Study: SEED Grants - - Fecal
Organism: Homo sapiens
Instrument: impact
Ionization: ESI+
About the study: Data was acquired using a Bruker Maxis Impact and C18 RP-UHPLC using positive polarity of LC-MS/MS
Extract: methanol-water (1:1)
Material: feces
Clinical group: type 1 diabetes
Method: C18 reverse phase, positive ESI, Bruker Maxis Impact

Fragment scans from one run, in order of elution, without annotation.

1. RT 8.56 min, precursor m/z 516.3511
(513.324,6);
(513.362,8);
(514.353,5);
(516.357,100)

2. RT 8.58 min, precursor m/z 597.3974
(87.045,2);
(180.103,3);
(261.136,5);
(262.145,2);
(303.181,2);
(345.183,2);
(422.823,2);
(470.270,5);
(471.280,2);
(493.257,2);
(574.393,7);
(574.895,3);
(575.407,3);
(594.383,3);
(594.892,2);
(595.357,6);
(595.412,4);
(597.398,100)

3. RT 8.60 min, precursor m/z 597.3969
(180.105,5);
(261.133,4);
(345.188,3);
(470.265,4);
(505.360,2);
(574.395,7);
(574.900,5);
(594.377,2);
(594.418,3);
(595.358,6);
(597.399,100)

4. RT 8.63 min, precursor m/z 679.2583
(90.977,2);
(199.137,2);
(337.108,47);
(338.112,8);
(339.112,2);
(365.140,100);
(366.143,23);
(367.146,3);
(641.440,4);
(641.941,14);
(642.449,5);
(642.950,2);
(675.504,2);
(675.954,4);
(676.474,3);
(677.388,5);
(677.454,38)

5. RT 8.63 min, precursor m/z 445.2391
(179.069,9);
(233.080,5);
(259.042,9);
(315.100,13);
(389.173,10);
(390.182,6);
(443.243,26);
(443.339,100);
(445.236,29)

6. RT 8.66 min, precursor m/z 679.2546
(243.106,2);
(337.108,54);
(338.112,11);
(365.141,100);
(366.090,2);
(366.144,25);
(367.142,3);
(632.440,1);
(633.443,1);
(641.449,3);
(641.932,4);
(642.451,1);
(675.958,3);
(676.444,3);
(676.941,2);
(677.451,39)

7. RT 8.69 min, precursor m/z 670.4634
(117.093,1);
(494.290,1);
(640.431,1);
(640.944,2);
(641.437,1);
(667.386,2);
(667.459,3);
(667.516,2);
(668.406,2);
(668.467,2);
(668.742,1);
(668.958,1);
(670.464,100)

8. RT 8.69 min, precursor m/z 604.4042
(101.061,4);
(261.119,2);
(365.141,10);
(479.265,4);
(553.273,2);
(574.400,2);
(601.065,2);
(601.384,4);
(601.449,4);
(604.406,100)

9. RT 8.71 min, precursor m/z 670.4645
(117.092,1);
(175.136,1);
(186.126,1);
(255.164,1);
(389.250,1);
(505.347,1);
(563.379,1);
(621.430,1);
(640.443,1);
(640.930,1);
(667.451,1);
(667.513,1);
(668.453,1);
(668.950,1);
(670.464,100)

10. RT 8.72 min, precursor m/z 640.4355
(115.076,2);
(283.263,1);
(305.159,1);
(313.195,1);
(322.875,1);
(325.202,2);
(387.244,2);
(390.856,1);
(460.813,1);
(554.387,2);
(590.896,2);
(604.401,1);
(637.379,1);
(637.417,2);
(637.912,1);
(638.069,2);
(638.352,1);
(638.423,3);
(638.520,1);
(638.610,1);
(640.434,100)

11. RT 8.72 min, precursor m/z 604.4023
(101.059,3);
(261.112,3);
(262.120,4);
(337.109,3);
(365.141,9);
(601.346,3);
(601.408,7);
(601.730,3);
(602.390,3);
(602.432,3);
(604.406,100)

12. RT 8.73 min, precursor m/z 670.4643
(117.092,1);
(175.135,1);
(186.126,1);
(389.258,1);
(447.299,1);
(670.464,100)

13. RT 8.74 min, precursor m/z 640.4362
(283.261,3);
(305.167,3);
(325.201,4);
(337.109,3);
(390.856,4);
(604.411,3);
(637.419,9);
(637.755,3);
(637.909,3);
(638.067,5);
(638.426,7);
(638.612,3);
(640.435,100)

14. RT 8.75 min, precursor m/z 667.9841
(81.033,40);
(99.081,34);
(117.094,90);
(157.107,46);
(175.135,100);
(186.127,47);
(233.178,38);
(313.202,57);
(371.243,40);
(389.255,58);
(447.299,100);
(448.301,33);
(505.342,86);
(563.391,55);
(621.427,68);
(664.483,47);
(665.446,56);
(665.506,61);
(666.441,48)

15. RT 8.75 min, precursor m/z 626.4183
(87.044,2);
(158.967,2);
(261.112,2);
(371.242,2);
(477.006,2);
(478.996,2);
(541.012,3);
(559.018,2);
(603.418,7);
(603.915,5);
(604.420,2);
(622.029,2);
(622.961,2);
(623.037,38);
(623.398,3);
(623.443,3);
(623.923,2);
(624.038,7);
(624.435,3);
(624.720,4);
(624.880,2);
(626.420,100)

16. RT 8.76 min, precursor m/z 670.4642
(117.092,1);
(175.135,1);
(389.257,1);
(447.301,1);
(505.339,1);
(563.380,1);
(670.465,100)

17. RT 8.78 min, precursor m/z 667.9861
(99.082,28);
(117.093,100);
(157.105,40);
(175.134,69);
(186.127,45);
(233.178,29);
(291.221,25);
(313.208,34);
(331.214,38);
(371.252,23);
(389.254,54);
(447.299,93);
(505.343,87);
(506.344,31);
(563.384,70);
(564.389,27);
(621.430,56);
(664.472,39);
(665.489,31);
(666.463,29)

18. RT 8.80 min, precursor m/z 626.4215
(87.045,2);
(216.926,1);
(288.925,2);
(337.107,2);
(450.250,1);
(491.322,1);
(541.021,2);
(574.898,2);
(597.344,1);
(603.419,7);
(603.922,5);
(604.422,2);
(623.042,22);
(623.385,3);
(623.509,1);
(624.047,6);
(624.373,1);
(624.425,2);
(624.718,4);
(626.421,100)

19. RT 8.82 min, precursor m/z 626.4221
(87.047,3);
(158.967,2);
(226.951,2);
(288.927,2);
(478.991,2);
(540.971,2);
(541.013,3);
(559.023,2);
(574.895,3);
(603.416,11);
(603.927,4);
(605.402,2);
(623.042,36);
(623.353,2);
(623.403,4);
(623.738,2);
(624.043,9);
(624.433,2);
(624.733,7);
(624.906,1);
(626.420,100)

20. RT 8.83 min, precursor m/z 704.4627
(184.077,41);
(185.079,4);
(226.953,17);
(307.288,3);
(337.112,3);
(349.188,6);
(362.931,3);
(365.140,50);
(366.142,9);
(669.457,10);
(669.955,6);
(670.466,100);
(670.967,82);
(671.471,45);
(671.980,16);
(672.476,4);
(678.444,8);
(678.944,9);
(700.995,4);
(701.407,9);
(701.471,8);
(701.522,26);
(701.970,3);
(702.417,4);
(702.538,8);
(704.458,4)

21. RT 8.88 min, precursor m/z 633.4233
(101.059,6);
(158.966,3);
(226.953,10);
(345.117,2);
(365.141,3);
(597.334,5);
(603.419,2);
(608.381,2);
(608.727,3);
(630.429,4);
(630.920,4);
(631.341,2);
(631.424,14);
(631.874,3);
(633.426,100)

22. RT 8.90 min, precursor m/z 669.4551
(115.076,2);
(311.186,1);
(313.206,1);
(331.218,1);
(387.241,1);
(389.253,1);
(447.299,1);
(459.323,1);
(505.336,1);
(619.908,1);
(633.404,1);
(633.927,1);
(666.404,1);
(666.455,1);
(666.761,2);
(666.942,1);
(667.086,2);
(667.422,2);
(667.515,1);
(667.883,1);
(667.946,1);
(669.456,100)

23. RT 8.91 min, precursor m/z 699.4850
(117.091,1);
(175.133,1);
(184.075,3);
(186.126,1);
(226.953,1);
(313.210,1);
(337.109,1);
(338.112,1);
(349.183,1);
(389.250,1);
(401.226,1);
(447.293,1);
(459.324,1);
(505.333,1);
(669.447,1);
(669.960,1);
(670.463,1);
(696.434,1);
(696.961,1);
(697.467,2);
(697.968,1);
(699.484,100)

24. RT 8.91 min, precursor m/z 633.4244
(101.060,5);
(158.966,6);
(226.955,11);
(322.868,3);
(333.125,3);
(597.334,3);
(603.920,3);
(608.041,3);
(630.926,5);
(631.092,3);
(631.426,27);
(633.426,100)

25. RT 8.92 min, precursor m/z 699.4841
(117.092,1);
(175.135,1);
(184.075,2);
(226.955,1);
(233.175,1);
(337.106,1);
(389.256,1);
(447.297,1);
(505.343,1);
(679.464,1);
(696.464,1);
(697.465,1);
(697.952,1);
(699.485,100)

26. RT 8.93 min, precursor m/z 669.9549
(117.092,2);
(387.249,2);
(490.812,2);
(619.407,2);
(633.439,3);
(666.426,2);
(666.753,3);
(667.092,6);
(667.423,5);
(667.498,5);
(667.761,2);
(667.949,3);
(668.448,8);
(669.958,100)

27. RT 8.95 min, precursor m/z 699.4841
(117.092,1);
(175.135,1);
(184.075,1);
(447.297,1);
(563.380,1);
(679.462,1);
(699.485,100)

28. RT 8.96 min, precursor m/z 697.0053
(117.090,79);
(157.104,61);
(175.135,85);
(186.126,38);
(233.177,43);
(331.212,26);
(389.255,73);
(447.295,100);
(448.302,30);
(505.341,73);
(561.368,26);
(563.382,75);
(621.420,38);
(679.467,58);
(693.461,32);
(694.455,28);
(695.489,26)

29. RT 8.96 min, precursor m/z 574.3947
(261.114,9);
(337.107,20);
(338.111,8);
(362.862,2);
(365.143,9);
(366.142,4);
(553.375,3);
(571.417,5);
(572.374,3);
(572.431,3);
(574.393,100)

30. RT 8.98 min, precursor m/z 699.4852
(117.092,1);
(175.134,1);
(389.256,1);
(447.298,1);
(505.340,1);
(563.384,1);
(699.486,100)

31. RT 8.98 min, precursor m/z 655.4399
(203.129,1);
(337.109,43);
(338.111,42);
(339.115,8);
(563.391,1);
(619.427,1);
(621.427,1);
(630.418,1);
(632.437,5);
(632.938,3);
(633.441,2);
(633.951,1);
(634.447,1);
(652.075,1);
(652.429,3);
(652.948,2);
(653.086,1);
(653.217,1);
(653.350,1);
(653.431,3);
(655.440,100)

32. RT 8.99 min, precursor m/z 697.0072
(117.091,59);
(157.106,47);
(175.136,82);
(186.127,50);
(233.179,46);
(313.202,31);
(331.213,57);
(371.245,31);
(389.255,81);
(390.264,29);
(447.296,100);
(448.299,30);
(487.331,24);
(505.340,67);
(506.347,23);
(563.381,66);
(621.428,60);
(622.430,34);
(679.472,49);
(695.488,30)

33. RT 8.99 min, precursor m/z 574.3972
(184.890,2);
(240.922,2);
(261.115,8);
(337.109,28);
(338.114,7);
(365.140,18);
(366.149,3);
(390.860,3);
(571.426,5);
(572.054,4);
(574.396,100)

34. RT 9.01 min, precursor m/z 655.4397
(337.109,57);
(338.002,1);
(338.112,52);
(339.115,12);
(340.112,2);
(619.340,1);
(619.416,2);
(621.421,1);
(632.435,5);
(632.944,4);
(633.447,1);
(652.440,3);
(652.890,1);
(652.938,2);
(653.363,1);
(653.442,5);
(653.937,3);
(655.440,100)

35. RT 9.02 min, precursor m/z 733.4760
(117.091,2);
(184.076,2);
(337.109,2);
(698.480,6);
(698.983,3);
(699.484,97);
(699.679,2);
(699.851,3);
(699.986,100);
(700.489,44);
(700.571,2);
(700.990,13);
(701.493,2);
(707.473,6);
(707.969,4);
(708.478,3);
(729.992,2);
(730.447,2);
(730.971,2);
(731.412,16);
(731.539,3);
(733.486,2)

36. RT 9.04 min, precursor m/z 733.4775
(421.235,2);
(662.464,2);
(698.477,12);
(698.982,9);
(699.485,100);
(699.987,82);
(700.488,27);
(700.993,11);
(701.487,4);
(707.469,5);
(707.969,3);
(708.477,2);
(729.518,2);
(729.857,2);
(730.007,3);
(730.304,2);
(730.470,2);
(730.854,2);
(731.222,3);
(731.411,14);
(731.476,4);
(733.483,3)

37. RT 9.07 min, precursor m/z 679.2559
(90.977,1);
(108.085,1);
(115.076,1);
(158.965,1);
(226.956,1);
(243.105,2);
(337.108,46);
(338.110,13);
(339.116,1);
(365.141,100);
(366.142,27);
(367.146,2);
(603.424,1);
(632.443,1);
(633.945,1);
(654.092,1);
(676.199,1);
(676.425,2);
(676.762,1);
(677.318,2);
(677.383,5);
(677.454,38)

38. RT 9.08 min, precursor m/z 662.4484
(101.059,6);
(599.442,3);
(658.931,3);
(659.367,4);
(659.440,4);
(659.511,5);
(659.771,3);
(660.115,2);
(660.441,2);
(662.449,100)

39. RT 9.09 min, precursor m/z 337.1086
(135.001,2);
(335.190,10);
(335.233,3);
(337.108,100)

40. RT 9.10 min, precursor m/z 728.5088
(117.093,2);
(133.085,1);
(157.123,1);
(175.137,1);
(186.126,1);
(233.177,1);
(313.205,1);
(331.215,1);
(337.116,1);
(365.140,1);
(447.294,1);
(458.849,1);
(505.342,1);
(563.382,1);
(599.433,1);
(698.478,3);
(698.976,3);
(699.488,5);
(699.988,2);
(712.717,1);
(724.492,1);
(724.973,6);
(725.360,1);
(725.500,16);
(725.840,15);
(725.971,2);
(726.177,11);
(726.415,1);
(726.509,7);
(726.860,1);
(726.982,1);
(728.506,100)
